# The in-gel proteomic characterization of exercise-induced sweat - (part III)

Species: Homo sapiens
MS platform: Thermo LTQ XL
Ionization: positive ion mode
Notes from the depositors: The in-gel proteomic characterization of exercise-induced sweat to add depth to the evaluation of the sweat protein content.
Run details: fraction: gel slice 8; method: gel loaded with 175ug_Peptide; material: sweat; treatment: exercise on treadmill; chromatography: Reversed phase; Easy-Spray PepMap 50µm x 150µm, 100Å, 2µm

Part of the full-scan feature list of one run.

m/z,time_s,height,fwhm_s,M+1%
377.944,1387,4.6e3,157,-
582.286,1387,4.2e3,209,-
394.917,1387,3.8e3,115,-
535.264,1387,3.4e3,56,-
610.946,1397,8.0e3,126,-
443.026,1397,7.1e3,69,-
517.934,1397,6.5e3,157,-
594.981,1397,6.0e3,174,-
469.976,1397,5.9e3,74,-
518.943,1406,6.7e3,157,-
379.906,1406,5.1e3,142,-
476.973,1406,5.1e3,141,-
461.011,1406,3.6e3,117,-
486.992,1406,2.8e3,165,-
513.939,1406,2.7e3,83,-
533.905,1406,2.6e3,74,-
473.970,1416,9.6e3,128,-
1195.502,1416,8.1e3,56,-
572.999,1416,7.3e3,141,-
498.936,1416,6.0e3,124,-
468.995,1416,5.6e3,124,-
504.946,1416,4.7e3,163,-
578.953,1416,3.8e3,224,-
490.977,1416,3.2e3,133,-
355.857,1416,3.0e3,147,-
455.225,1416,2.7e3,92,-
1094.455,1425,1.0e4,28,-
911.423,1425,7.2e3,56,-
457.057,1425,7.1e3,119,-
464.976,1425,5.5e3,147,-
638.946,1425,3.9e3,45,-
486.958,1425,3.8e3,73,-
1217.510,1425,3.6e3,64,-
355.198,1425,3.2e3,55,-
449.973,1425,2.8e3,157,-
584.970,1425,2.3e3,133,-
496.960,1435,8.3e3,123,-
708.139,1435,8.3e3,231,-
500.975,1435,7.5e3,157,-
524.952,1435,7.3e3,110,-
